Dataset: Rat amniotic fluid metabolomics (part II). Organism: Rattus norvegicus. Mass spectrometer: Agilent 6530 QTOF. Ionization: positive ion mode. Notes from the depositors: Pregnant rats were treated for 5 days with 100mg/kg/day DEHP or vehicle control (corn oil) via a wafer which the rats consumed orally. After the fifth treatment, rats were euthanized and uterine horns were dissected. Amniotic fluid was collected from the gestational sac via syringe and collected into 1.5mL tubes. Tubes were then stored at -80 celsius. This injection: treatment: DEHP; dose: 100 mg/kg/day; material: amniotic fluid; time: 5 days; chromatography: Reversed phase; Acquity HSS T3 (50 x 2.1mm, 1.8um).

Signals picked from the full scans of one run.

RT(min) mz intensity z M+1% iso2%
24.74 425.274 2.3e3 2 44 -
24.74 856.732 1.9e3 - - -
24.74 772.534 1.1e4 1 58 -
24.74 412.764 4.8e3 - - -
24.74 415.768 3.9e3 - - -
24.74 865.526 2.2e3 - - -
24.74 128.982 2.2e3 - - -
24.74 812.563 2.0e3 - - -
24.74 855.729 1.9e3 - - -
24.75 403.770 1.0e4 2 49 -
24.75 770.573 4.0e3 - - -
24.77 770.051 3.8e3 1 42 -
24.77 795.063 2.4e3 - - -
24.77 936.494 2.2e3 - - -
24.78 766.566 7.9e3 1 52 -
24.78 740.530 4.1e3 - - -
24.78 775.043 3.1e3 2 109 -
24.79 718.542 6.5e3 1 50 15
24.79 744.590 3.6e3 1 54 -
24.79 767.049 2.8e3 - - -
24.79 792.054 2.6e3 - - -
24.79 378.748 5.7e3 2 45 -
24.79 409.258 3.8e3 - - -
24.79 809.544 3.1e3 - - -
24.79 847.540 2.9e3 - - -
24.79 801.046 2.6e3 1 46 -
24.79 340.188 2.3e3 - - -
24.79 321.215 2.1e3 - - -
24.80 391.776 3.9e3 2 67 -
24.80 759.033 3.2e3 - - -
24.81 862.512 8.1e3 1 56 57
24.81 780.884 4.4e3 3 89 -
24.81 465.249 4.2e3 2 34 -
24.81 409.755 4.1e3 2 50 -
24.81 548.026 3.7e3 3 77 -
24.81 771.565 3.0e3 2 101 -
24.81 815.053 2.9e3 1 42 -
24.81 801.214 2.8e3 3 168 -
24.81 407.757 2.7e3 2 53 -
24.81 791.046 2.2e3 - - -
24.81 792.879 2.0e3 - - -
24.82 813.550 1.1e4 2 95 -
24.82 339.184 9.9e3 - - -
24.82 408.757 7.4e3 - - -
24.82 808.554 4.3e3 - - -
24.82 845.035 4.1e3 1 39 -
24.82 809.044 3.8e3 - - -
24.82 831.540 2.8e3 2 85 -
24.82 839.530 2.6e3 2 74 -
24.83 401.768 4.5e3 2 47 -
24.83 852.519 4.2e3 - - -
24.83 804.559 4.2e3 2 71 -
24.83 341.180 3.7e3 1 35 -
24.83 421.266 2.7e3 2 58 -
24.83 835.036 2.3e3 - - -
24.83 848.040 2.0e3 2 101 -
24.84 464.749 6.7e3 - - -
24.84 451.748 5.8e3 2 50 -
24.84 865.516 3.3e3 1 68 42
24.84 855.513 2.0e3 - - -
24.84 837.520 2.0e3 - - -
24.84 854.492 2.9e3 - - -
24.84 459.735 2.5e3 2 52 -
24.85 853.514 2.5e3 - - -
24.86 734.597 5.4e3 - - -
24.86 800.562 2.5e3 - - -
24.86 775.548 2.0e3 - - -
24.87 386.288 5.3e3 - - -
24.87 386.776 4.0e3 - - -
24.87 799.566 3.3e3 2 89 -
24.87 796.042 2.9e3 - - -
24.88 755.602 1.1e4 - - -
24.88 792.557 9.1e3 1 62 -
24.88 756.579 8.0e3 - - -
24.88 733.620 8.0e3 - - -
24.88 415.756 7.2e3 2 53 -
24.88 796.582 4.0e3 - - -
24.89 805.596 4.4e3 - - -
24.89 806.583 3.8e3 - - -
24.89 425.767 3.5e3 2 56 -
24.89 817.063 3.4e3 - - -
24.89 936.508 3.1e3 1 62 -
24.89 825.548 3.0e3 2 58 -
24.89 884.557 2.2e3 - - -
24.89 436.304 2.0e3 - - -
24.89 416.778 1.1e4 2 48 -
24.89 819.576 5.3e3 2 80 -
24.89 855.640 4.9e3 - - -
24.89 837.580 2.2e3 - - -
24.90 914.537 3.9e3 1 61 61
24.90 587.464 3.4e3 - - -
24.90 936.516 2.6e3 1 75 -
24.90 918.550 2.3e3 1 62 -
24.90 661.481 2.1e3 - - -
24.90 752.559 2.0e3 - - -
24.90 205.988 2.0e3 - - -
24.90 874.546 1.9e3 - - -
24.91 750.544 4.1e3 1 53 -
24.91 185.108 3.9e3 - - -
24.91 394.750 3.1e3 - - -
24.91 772.534 2.5e3 1 69 -
24.91 158.997 2.2e3 - - -
24.92 637.478 3.8e3 1 44 -
24.92 924.570 3.8e3 1 57 -
24.92 182.971 3.7e3 - - -
24.92 64.016 2.5e3 - - -
24.92 214.985 2.2e3 - - -
24.92 395.238 2.2e3 - - -
24.92 754.568 2.1e3 - - -
24.92 191.021 2.0e3 - - -
24.93 127.966 8.4e3 - - -
24.93 881.755 8.1e3 1 54 -
24.93 671.574 7.5e3 1 50 18
24.93 144.981 3.9e3 - - -
24.94 391.757 5.7e3 2 52 -
24.94 766.543 5.1e3 - - -
24.94 796.070 2.8e3 - - -
24.94 290.926 2.2e3 - - -
24.94 744.556 8.1e3 1 50 -
24.94 867.545 2.8e3 - - -
24.95 792.569 6.1e3 - - -
24.95 808.065 3.1e3 - - -
24.96 504.345 4.9e3 - - -
24.96 877.565 2.2e3 - - -
24.96 841.557 2.1e3 - - -
24.97 797.051 4.4e3 2 60 -
24.97 413.775 3.7e3 - - -
24.97 788.023 3.3e3 - - -
24.97 804.566 2.4e3 - - -
24.97 383.367 2.2e3 - - -
24.98 859.575 2.5e3 - - -
24.99 817.573 9.4e3 - - -
24.99 819.548 3.8e3 2 85 -
24.99 822.566 2.8e3 - - -
24.99 434.765 3.6e3 2 48 -
24.99 426.775 3.5e3 - - -
24.99 343.195 2.1e3 - - -
24.99 895.049 1.9e3 - - -
25.00 894.551 9.9e3 1 59 23
25.00 838.556 6.8e3 2 103 -
25.00 863.561 3.9e3 2 106 -
25.00 476.755 3.4e3 2 64 -
25.00 840.557 2.8e3 2 51 -
25.00 848.548 2.7e3 1 57 -
25.00 425.458 2.0e3 - - -
25.01 833.080 1.1e4 - - -
25.01 433.764 6.3e3 2 59 -
25.01 361.168 5.9e3 1 31 45
25.01 912.525 5.1e3 1 57 67
25.01 489.756 4.6e3 2 69 -
25.01 718.573 2.0e3 1 55 -
25.02 619.294 4.9e3 - - -
25.02 476.758 3.6e3 2 61 -
25.02 884.531 3.2e3 1 76 -
25.02 902.532 3.0e3 1 62 -
25.02 859.051 2.0e3 1 53 -
25.03 890.537 8.9e3 1 57 49
25.03 900.568 8.4e3 1 60 -
25.03 740.557 3.0e3 1 48 -
25.03 904.508 2.5e3 - - -
25.03 748.580 2.0e3 - - -
25.04 852.063 2.6e3 2 79 -
25.04 820.579 9.7e3 2 97 -
25.04 818.070 8.3e3 2 71 -
25.04 778.614 4.8e3 1 53 -
25.05 826.555 4.3e3 2 82 -
25.05 605.317 2.8e3 1 57 -
25.05 828.553 2.0e3 - - -
25.06 805.571 7.9e3 2 92 -
25.06 861.542 2.4e3 - - -
25.06 414.773 2.2e3 2 44 -
25.06 824.550 2.1e3 1 78 -
25.07 870.551 7.1e3 1 52 30
25.07 421.764 5.3e3 2 43 -
25.07 337.169 4.5e3 1 25 -
25.07 814.559 3.9e3 2 81 -
25.07 477.757 3.9e3 2 54 -
25.07 878.539 3.7e3 - - -
25.07 464.756 3.2e3 2 68 -
25.07 422.763 2.6e3 2 66 -
25.07 792.578 2.5e3 - - -
25.07 620.297 2.2e3 1 37 -
25.08 876.569 1.1e4 1 56 -
25.08 888.528 4.9e3 1 67 -
25.08 588.533 4.9e3 1 47 -
25.08 880.514 2.6e3 1 65 -
25.09 866.540 1.0e4 1 55 52
25.09 127.965 7.4e3 - - -
25.09 962.518 2.5e3 1 67 -
25.09 795.580 2.0e3 - - -
25.09 416.775 1.9e3 - - -
25.09 424.303 3.6e3 - - -
25.09 339.173 2.3e3 - - -
25.09 938.533 1.9e3 - - -
25.10 831.631 5.9e3 - - -
25.12 836.616 6.3e3 1 54 -
25.12 437.785 4.2e3 2 46 -
25.12 756.553 2.2e3 - - -
25.12 103.963 2.0e3 - - -
25.13 100.962 2.3e3 - - -
